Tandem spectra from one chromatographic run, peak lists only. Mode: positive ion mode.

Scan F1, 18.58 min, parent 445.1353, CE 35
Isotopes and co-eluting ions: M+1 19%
   mass/charge          Abund
-----------------------------
      177.1873          100.0
      427.0816           71.3
      353.1207           70.6
      269.0052           40.7
      247.0913           35.4
      314.2646           17.4
      426.2829           14.5
      392.7188           12.9
      199.0907           12.2
      236.2849           12.1
      399.4677           11.9
      335.0588           11.5
      233.2181            8.7
      229.1006            8.6

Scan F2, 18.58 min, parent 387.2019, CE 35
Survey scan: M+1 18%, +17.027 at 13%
   mass/charge          Abund
-----------------------------
      369.0858          100.0
      351.1548           61.9
      225.1768           59.4
      207.2364           24.9
      333.1828           14.9
      189.1988            2.3

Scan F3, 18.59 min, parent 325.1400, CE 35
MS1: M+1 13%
   mass/charge          Abund
-----------------------------
      307.1480          100.0
      191.0939           13.1

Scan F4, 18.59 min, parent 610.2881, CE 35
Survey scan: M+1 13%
   mass/charge          Abund
-----------------------------
      398.2903          100.0
      449.1616           98.5
      448.1982           54.3
      397.2199           46.9
      578.1581           39.9
      592.2899           28.3
      195.2108           15.6
      437.1920           13.2
      366.3217           11.1
      369.2239            9.6
      365.3803            8.3
      368.3249            7.0
      236.1922            6.4
      436.2125            5.9

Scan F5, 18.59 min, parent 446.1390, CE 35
   mass/charge          Abund
-----------------------------
      428.2818          100.0
      354.0174           14.8
      283.9002           13.5
      429.1990           12.7
      315.0934           11.7
      410.4041           10.5
      415.3177            9.9
      353.1254            9.3
      420.6744            8.7
      345.9078            7.4
      342.2202            7.1
      423.7071            7.0
      270.2617            5.6
      265.1912            5.6

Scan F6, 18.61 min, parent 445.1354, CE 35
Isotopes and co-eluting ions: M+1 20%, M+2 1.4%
   mass/charge          Abund
-----------------------------
      177.0477          100.0
      353.0925           69.4
      268.8813           56.2
      426.4825           42.2
      427.1339           33.6
      247.0185            8.9
      335.0981            8.0
      243.2876            7.2
      314.1357            6.6
      436.1841            6.4
      399.1681            6.2
      282.0536            5.6
      251.2226            5.1
      435.4740            4.3

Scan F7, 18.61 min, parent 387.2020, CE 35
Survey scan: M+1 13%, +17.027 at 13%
   mass/charge          Abund
-----------------------------
      369.1158          100.0
      225.1801           65.6
      351.1324           58.2
      207.1600           26.9
      333.1256           15.6
      189.0953            2.6
      267.0966            2.2

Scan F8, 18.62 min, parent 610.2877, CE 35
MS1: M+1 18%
   mass/charge          Abund
-----------------------------
      449.2021          100.0
      398.2256           97.9
      448.2113           56.7
      397.2048           50.9
      578.3762           34.6
      592.3693           23.8
      195.1382           17.1
      366.3123           14.2
      437.1577           13.0
      369.2240            9.6
      365.2819            8.0
      368.2908            7.5
      436.1996            6.6
      577.6797            5.5

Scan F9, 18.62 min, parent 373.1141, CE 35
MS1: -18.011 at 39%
   mass/charge          Abund
-----------------------------
      242.1198          100.0
      355.0954           70.2
      225.0940           15.9
      179.0988           15.8
      197.1183           14.6
      364.1967            8.4
      337.3703            8.0
      356.1861            6.5
      327.2878            4.6
      325.1732            4.4
      260.1413            4.4
      164.1881            4.0
      343.0647            3.7
      318.8327            3.5

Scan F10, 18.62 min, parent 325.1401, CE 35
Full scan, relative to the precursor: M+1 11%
   mass/charge          Abund
-----------------------------
      307.1555          100.0
      191.2139           14.2
      268.1655            2.7
      269.1729            2.6

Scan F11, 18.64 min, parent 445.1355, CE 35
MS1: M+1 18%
   mass/charge          Abund
-----------------------------
      177.0609          100.0
      353.1457           90.0
      427.1595           50.4
      269.0975           44.5
      335.1414           15.8
      268.3148           11.7
      243.1104           10.3
      145.0991            8.8
      314.2691            8.4
      409.3610            5.8
      265.2560            3.7
      418.3093            3.6
      364.3693            3.1
      189.2024            2.7

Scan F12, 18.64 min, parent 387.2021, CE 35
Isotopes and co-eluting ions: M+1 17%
   mass/charge          Abund
-----------------------------
      369.0969          100.0
      351.0758           63.2
      225.1422           62.9
      207.1270           43.7
      333.2042           12.5
      203.1854            9.7
      298.2428            4.4
      241.2266            3.6
      355.3580            3.3
      147.0927            2.7
      370.0574            2.6
      234.0211            2.6
      377.6691            2.4
      125.1407            2.2

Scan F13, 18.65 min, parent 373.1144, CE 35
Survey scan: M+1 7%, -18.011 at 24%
   mass/charge          Abund
-----------------------------
      242.1022          100.0
      355.1405           31.7
      225.0432           17.0
      179.1362            6.7
      197.0967            5.3
      356.1180            4.5
      363.7330            4.4
      337.1799            3.1
      260.1705            2.8
      131.1639            2.7

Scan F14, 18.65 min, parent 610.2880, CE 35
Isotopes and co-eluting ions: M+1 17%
   mass/charge          Abund
-----------------------------
      449.2579          100.0
      398.2173           96.2
      448.1816           48.6
      397.1835           46.8
      578.3463           29.9
      592.3914           24.8
      437.1906           14.1
      366.2784           11.8
      195.0799           11.4
      436.1952            8.2
      369.2130            7.8
      196.1820            7.4
      368.3959            6.5
      236.2258            6.0

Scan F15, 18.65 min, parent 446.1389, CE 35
   mass/charge          Abund
-----------------------------
      428.3091          100.0
      402.4737           15.7
      429.0532           13.4
      435.9237           11.5
      317.0757           11.5
      288.0875           10.7
      268.9532            8.9
      255.2282            8.9
      266.1783            8.8
      213.1487            7.5
      423.6962            7.2
      336.9812            6.6
      315.2359            6.6
      286.1105            6.5

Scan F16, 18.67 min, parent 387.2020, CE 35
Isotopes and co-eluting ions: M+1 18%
   mass/charge          Abund
-----------------------------
      369.0927          100.0
      207.1397           70.2
      225.1030           68.0
      351.1075           46.9
      203.1310           23.0
      298.0718           18.9
      333.0700            8.3
      343.2972            6.6
      253.0854            6.2
      267.1961            5.6
      149.1932            4.7
      281.0906            3.9
      134.8917            3.8
      241.2612            3.8

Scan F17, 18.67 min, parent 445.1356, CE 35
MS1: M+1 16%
   mass/charge          Abund
-----------------------------
      427.2613          100.0
      177.1433           75.6
      428.3860           69.3
      436.3841           46.9
      423.9507           37.6
      309.3318           32.0
      352.9749           26.7
      273.1825           24.5
      308.1669           21.9
      435.1711           20.4
      265.0989           20.3
      314.3172           19.2
      205.1112           18.2
      195.1013           14.0

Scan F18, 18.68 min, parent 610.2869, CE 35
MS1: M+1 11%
   mass/charge          Abund
-----------------------------
      449.3188          100.0
      398.2432           95.9
      397.2275           44.2
      592.3472           39.6
      448.2474           39.3
      578.2789           38.3
      195.0598           14.5
      437.2657           12.5
      366.2641           11.3
      369.3116            9.5
      368.2545            7.2
      365.2565            6.0
      436.2734            5.9
      196.0391            5.4

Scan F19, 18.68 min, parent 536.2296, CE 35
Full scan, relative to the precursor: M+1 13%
   mass/charge          Abund
-----------------------------
      517.9445          100.0
      308.1328           56.6
      179.1185            2.4

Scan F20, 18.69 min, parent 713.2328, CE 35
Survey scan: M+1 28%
   mass/charge          Abund
-----------------------------
      532.3070          100.0
      293.2154           84.8
      294.2121           74.2
      695.3292           45.0
      222.2223           42.6
      694.4548           39.8
      531.3434           37.8
      533.4050           33.4
      223.2248           23.7
      548.3229           23.1
      491.3394           18.5
      310.3116           18.3
      696.3871           14.8
      474.2687           13.1

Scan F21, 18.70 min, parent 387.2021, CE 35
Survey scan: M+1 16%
   mass/charge          Abund
-----------------------------
      369.0446          100.0
      207.1861           85.2
      225.1064           71.9
      351.1372           49.7
      298.0963           36.6
      377.9520           19.8
      203.1892           15.9
      333.2263           15.1
      368.3110           13.9
      185.1523            9.6
      341.1635            8.9
      123.0862            8.1
      199.2408            7.4
      265.1800            7.1

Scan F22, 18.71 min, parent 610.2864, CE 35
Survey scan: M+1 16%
   mass/charge          Abund
-----------------------------
      592.4152          100.0
      398.2351           97.9
      449.2078           94.1
      448.2441           60.7
      397.2463           53.6
      578.3432           32.1
      195.1554           16.0
      437.2471           13.8
      366.3092           11.1
      591.8029           11.1
      369.3663            8.6
      435.0380            7.5
      436.1910            7.5
      368.2628            7.2

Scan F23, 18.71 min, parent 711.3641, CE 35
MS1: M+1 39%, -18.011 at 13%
   mass/charge          Abund
-----------------------------
      531.3239          100.0
      293.2258           98.2
      222.1962           37.7
      693.3315           22.8
      694.3998           18.4
      547.3008           18.1
      490.2651           14.2
      473.3029           12.0
      309.1812           10.4
      238.1988            7.9
      513.3143            7.0
      310.2333            6.8
      529.4916            6.1
      367.3510            3.2

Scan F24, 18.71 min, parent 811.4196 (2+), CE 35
   mass/charge          Abund
-----------------------------
      736.9234          100.0
      680.3478           58.5
      788.4689           17.3
      723.0012           15.4
     1165.5581           14.2
      666.2283           11.5
     1164.6580           10.3
      793.6824            9.2
     1066.4764            6.9
     1222.5386            5.9
     1166.5353            5.3
      727.9099            5.3
      737.9117            4.3
      802.1166            3.8

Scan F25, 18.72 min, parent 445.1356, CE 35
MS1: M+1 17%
   mass/charge          Abund
-----------------------------
      273.2148          100.0
      274.1884           84.5
      427.3580           50.8
      256.2668           44.4
      426.1779           29.1
      436.4105           24.8
      383.1982           20.3
      142.1530           19.9
      417.2553           19.1
      399.2826           16.6
      283.2367           13.6
      192.2047           13.5
      154.1578           11.3
      385.4612           10.5

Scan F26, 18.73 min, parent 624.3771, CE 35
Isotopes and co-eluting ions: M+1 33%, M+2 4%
   mass/charge          Abund
-----------------------------
      606.3275          100.0

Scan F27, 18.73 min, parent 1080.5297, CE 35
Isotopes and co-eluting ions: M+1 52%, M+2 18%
   mass/charge          Abund
-----------------------------
     1062.4053          100.0
      444.3162           72.3
      606.3048           36.6
      930.4625           29.5
      462.3944           11.3
      768.4039            8.4
      948.4277            7.9
      900.4348            7.9
      426.4066            7.7
      624.4325            7.4
      918.3168            3.6
      588.4595            3.1

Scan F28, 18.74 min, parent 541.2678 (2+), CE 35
   mass/charge          Abund
-----------------------------
      736.2805          100.0
      736.9340           52.1
      491.3774           19.9
      509.8862           10.9
      711.4101            9.5
      680.1284            9.2
      525.6814            7.5
      629.8666            5.9
      497.9019            5.1
      582.7444            3.6
      474.6672            3.2
      404.8018            2.4
      482.1473            2.1

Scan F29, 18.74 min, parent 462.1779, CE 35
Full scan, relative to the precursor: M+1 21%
   mass/charge          Abund
-----------------------------
      444.3303          100.0
      300.1979           32.8
      308.0924            3.0
      147.1568            2.5

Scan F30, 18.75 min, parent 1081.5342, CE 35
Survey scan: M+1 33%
   mass/charge          Abund
-----------------------------
     1063.4174          100.0
      444.3094           36.1
      445.3242           32.3
      607.5017           27.1
      931.4932           24.3
      606.4106           15.6
      949.3540            9.4
      901.3849            9.1
      462.3480            6.4
      930.3864            6.3
      625.4745            6.1
      769.5151            5.6
      463.3565            4.7
      919.4305            3.6

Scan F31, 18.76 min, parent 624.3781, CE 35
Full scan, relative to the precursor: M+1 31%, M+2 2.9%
   mass/charge          Abund
-----------------------------
      606.3647          100.0

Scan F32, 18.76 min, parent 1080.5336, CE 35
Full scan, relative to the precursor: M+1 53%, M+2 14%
   mass/charge          Abund
-----------------------------
     1062.4630          100.0
      444.3855           63.8
      606.3649           35.7
      930.4370           30.5
      948.3605           10.8
      462.3759            9.5
      624.3516            8.4
      900.4758            8.0
      426.3329            7.1
      768.3594            6.5
      918.4015            4.3
      738.3262            2.4
      786.3227            2.3
      588.3687            2.3

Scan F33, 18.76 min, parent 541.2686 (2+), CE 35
   mass/charge          Abund
-----------------------------
      736.7256          100.0
      491.4310           15.6
      509.9177           10.4
      737.4391           10.4
      525.8532            7.8
      680.1690            6.2
      497.9792            4.0
      583.1548            2.6
      453.6774            2.1

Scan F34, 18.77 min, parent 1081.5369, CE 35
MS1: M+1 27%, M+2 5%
   mass/charge          Abund
-----------------------------
     1063.4456          100.0
      445.3571           41.5
      444.3386           41.4
      607.4386           26.3
      931.5028           23.9
      606.3817           18.6
     1062.4883           14.7
      949.4890            9.6
      930.4861            7.0
      769.3679            6.2
      463.3365            6.1
      901.4557            6.1
      625.3971            6.0
      624.2946            5.7

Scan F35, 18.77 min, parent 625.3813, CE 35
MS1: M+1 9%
   mass/charge          Abund
-----------------------------
      607.4112          100.0

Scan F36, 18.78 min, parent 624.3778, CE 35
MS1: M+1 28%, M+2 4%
   mass/charge          Abund
-----------------------------
      606.3633          100.0

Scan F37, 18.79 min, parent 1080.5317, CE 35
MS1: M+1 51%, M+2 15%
   mass/charge          Abund
-----------------------------
     1062.4840          100.0
      444.3032           64.4
      606.4062           40.5
      930.4445           28.1
      948.4081           10.5
      624.3456            9.7
      462.3849            8.9
      900.4832            8.6
      426.3358            7.1
      768.5113            5.2
      918.4618            3.5
      588.2275            2.5
      786.3674            2.3
      738.4671            2.1

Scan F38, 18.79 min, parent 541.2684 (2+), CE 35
   mass/charge          Abund
-----------------------------
      736.6705          100.0
      491.4576           15.2
      737.4324           10.5
      510.0437            9.6
      680.1439            5.3
      525.6852            4.7
      509.3091            2.4
      497.6811            2.3
      533.4355            2.2
      582.9234            2.0

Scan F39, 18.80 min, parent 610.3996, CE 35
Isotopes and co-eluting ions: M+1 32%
   mass/charge          Abund
-----------------------------
      592.3799          100.0
      449.2327           12.4
      398.2969           11.8
      448.2748            7.2
      578.2899            5.3
      397.3176            4.5
      435.2374            2.1
      366.3531            2.1

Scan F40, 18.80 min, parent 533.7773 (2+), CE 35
   mass/charge          Abund
-----------------------------
      336.2844          100.0
      515.2225           98.4
      480.4492           75.0
      516.2816           73.4
      466.1514           56.7
      485.3018           54.8
      468.4997           53.3
      318.2595           49.4
      503.8466           40.0
      372.4688           36.5
      753.3707           33.0
      497.3135           32.3
      454.7774           31.2
      524.7772           29.0

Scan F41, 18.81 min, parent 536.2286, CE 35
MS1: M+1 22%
   mass/charge          Abund
-----------------------------
      518.0581          100.0
      308.0902           53.2
      179.0820            3.2

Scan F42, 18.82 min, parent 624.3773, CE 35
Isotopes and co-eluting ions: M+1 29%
   mass/charge          Abund
-----------------------------
      606.2968          100.0

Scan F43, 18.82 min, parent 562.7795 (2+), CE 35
   mass/charge          Abund
-----------------------------
      533.6657          100.0
      549.1113           77.2
      544.2992           75.9
      400.1599           50.8
      526.1639           31.3
      475.0498           28.7
      475.7443           28.1
      553.3061           25.6
      531.7650           23.0
      343.9113           19.5
      554.3205           17.4
      856.5878           17.1
      497.7307           16.5
      543.4579           16.4

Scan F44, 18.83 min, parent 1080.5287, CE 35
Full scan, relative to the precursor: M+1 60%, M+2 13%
   mass/charge          Abund
-----------------------------
     1062.4086          100.0
      444.4110           70.9
      606.4703           37.4
      930.3773           27.3
      624.2717           11.3
      900.3878            9.8
      462.3816            9.1
      948.3550            8.8
      426.4411            7.1
      768.4817            7.1
      918.5955            4.1
      786.2531            3.5

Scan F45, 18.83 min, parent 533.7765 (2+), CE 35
   mass/charge          Abund
-----------------------------
      515.2008          100.0
      497.8442           43.4
      524.4870           35.2
      516.3558           33.4
      370.9778           28.1
      485.3030           23.0
      336.3809           20.1
      475.3764           20.1
      496.5328           19.8
      384.2433           19.3
      412.2108           19.1
      357.2510           18.0
      466.8212           14.0
      469.7303           14.0

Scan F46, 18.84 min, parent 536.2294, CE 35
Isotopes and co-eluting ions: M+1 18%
   mass/charge          Abund
-----------------------------
      518.0201          100.0
      308.1786           44.6
      179.1119            2.1

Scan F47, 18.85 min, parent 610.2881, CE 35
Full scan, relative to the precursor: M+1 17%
   mass/charge          Abund
-----------------------------
      592.3948          100.0
      398.2444           89.3
      449.1941           89.1
      448.2033           53.7
      397.2196           52.8
      578.2922           33.6
      195.0747           15.4
      366.2705           11.3
      437.1409           10.5
      236.1458            8.6
      369.2498            8.6
      365.2202            7.1
      368.2407            7.1
      436.1345            7.0

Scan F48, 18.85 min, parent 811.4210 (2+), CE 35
   mass/charge          Abund
-----------------------------
      737.0787          100.0
      680.5045           47.4
      736.3866           21.7
     1165.5411           18.4
      788.3128           16.7
      722.8644           12.0
      666.2202           11.6
      679.8002           10.7
      793.7244            9.8
     1164.5586            8.5
     1222.5837            7.1
     1066.4700            7.0
      728.0983            6.1
      789.0069            6.0

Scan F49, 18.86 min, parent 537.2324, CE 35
   mass/charge          Abund
-----------------------------
      519.0825          100.0
      308.0590           27.5
      309.0752           25.7
      518.4251           19.1
      472.4941            4.1
      501.2244            2.9
      390.1964            2.5
      361.3398            2.4
      416.2707            2.3
      179.1039            2.2
      375.1596            2.1

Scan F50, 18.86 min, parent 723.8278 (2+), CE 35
   mass/charge          Abund
-----------------------------
      705.2691          100.0
      701.7932           44.6
      691.5939           42.3
      855.3135           37.7
      706.2448           31.6
      759.8865           28.3
      913.9375           28.1
      985.9678           23.7
      997.3239           22.7
      562.3453           22.6
      370.4400           20.2
      565.8672           20.1
      561.3978           19.1
      545.1870           18.8

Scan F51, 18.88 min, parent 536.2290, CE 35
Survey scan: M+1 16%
   mass/charge          Abund
-----------------------------
      518.0363          100.0
      308.1938           27.6

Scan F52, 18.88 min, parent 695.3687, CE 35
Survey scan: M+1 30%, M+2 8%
   mass/charge          Abund
-----------------------------
      293.1719          100.0
      222.2176           81.3
      531.3232           46.5
      474.2351           46.3
      678.4089           36.1
      457.2947           25.4
      677.4229           23.1
      513.2637           12.5
      221.1243            7.4
      236.2289            4.7
      294.1580            2.8
      679.4684            2.8
      533.3882            2.5
      532.4066            2.5

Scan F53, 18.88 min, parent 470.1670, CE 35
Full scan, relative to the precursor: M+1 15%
   mass/charge          Abund
-----------------------------
      306.0269          100.0
      288.1123           62.6
      452.1281           18.9
      270.1703           16.7
      144.0832           15.1
      451.4207            3.4
      308.0464            2.3
      434.1329            2.0

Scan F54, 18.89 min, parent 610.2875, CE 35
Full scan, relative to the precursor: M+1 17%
   mass/charge          Abund
-----------------------------
      398.2773          100.0
      449.2334           97.1
      592.3499           61.3
      397.3112           57.5
      448.2327           55.4
      578.3204           32.3
      195.0838           17.2
      437.2579           14.3
      366.2172           13.7
      369.2603            9.8
      436.3074            9.3
      236.1657            7.6
      577.5624            7.2
      196.1329            7.2

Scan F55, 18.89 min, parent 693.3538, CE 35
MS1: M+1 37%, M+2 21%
   mass/charge          Abund
-----------------------------
      293.2258          100.0
      531.2860           79.8
      222.1627           40.4
      455.2357           26.2
      472.3229           25.9
      676.3796           21.7
      513.4583           14.9
      622.2847           14.9
      675.4085           11.3
      473.2777            7.8
      221.1208            5.0
      529.2275            5.0
      401.4938            4.8
      402.3055            2.7

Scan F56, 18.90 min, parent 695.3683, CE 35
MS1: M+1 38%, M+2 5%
   mass/charge          Abund
-----------------------------
      293.1691          100.0
      222.2333           68.4
      531.3373           53.0
      474.2532           46.9
      678.3261           37.9
      457.2156           27.9
      677.3045           17.0
      513.3265           13.7
      221.1866            5.8
      236.2369            4.6
      294.2697            2.2
      679.3255            2.1

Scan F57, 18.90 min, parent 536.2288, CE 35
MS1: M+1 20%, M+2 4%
   mass/charge          Abund
-----------------------------
      518.0304          100.0
      308.0964           24.8

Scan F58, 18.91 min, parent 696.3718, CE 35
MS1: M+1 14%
   mass/charge          Abund
-----------------------------
      293.2373          100.0
      222.1095           83.6
      679.3901           76.5
      294.2628           69.8
      532.3270           55.7
      475.3710           50.6
      474.3477           32.3
      223.1461           31.4
      678.4062           29.6
      458.2194           27.6
      531.4180           25.2
      457.2552           22.6
      514.4224           18.3
      221.1129           10.2

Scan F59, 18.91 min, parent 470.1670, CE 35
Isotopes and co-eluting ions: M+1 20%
   mass/charge          Abund
-----------------------------
      306.1064          100.0
      288.0327           58.4
      144.1141           16.2
      270.0567           16.0
      452.2312           12.9
      434.1490            2.0

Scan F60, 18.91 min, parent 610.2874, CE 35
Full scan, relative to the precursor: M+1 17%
   mass/charge          Abund
-----------------------------
      398.2495          100.0
      449.2025           94.0
      592.3613           57.1
      448.1855           47.9
      397.2173           44.0
      578.3201           31.8
      195.1200           14.8
      366.2367           13.7
      437.1868           11.0
      436.1886            9.2
      369.3212            8.2
      368.2260            7.5
      236.2455            7.0
      196.1505            5.4

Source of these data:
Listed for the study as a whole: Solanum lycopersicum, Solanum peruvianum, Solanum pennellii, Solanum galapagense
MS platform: LTQ-FT (Thermo Fisher Scientific)
This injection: organism: Solanum peruvianum; cultivar: LA3858; tissue: fruit
Data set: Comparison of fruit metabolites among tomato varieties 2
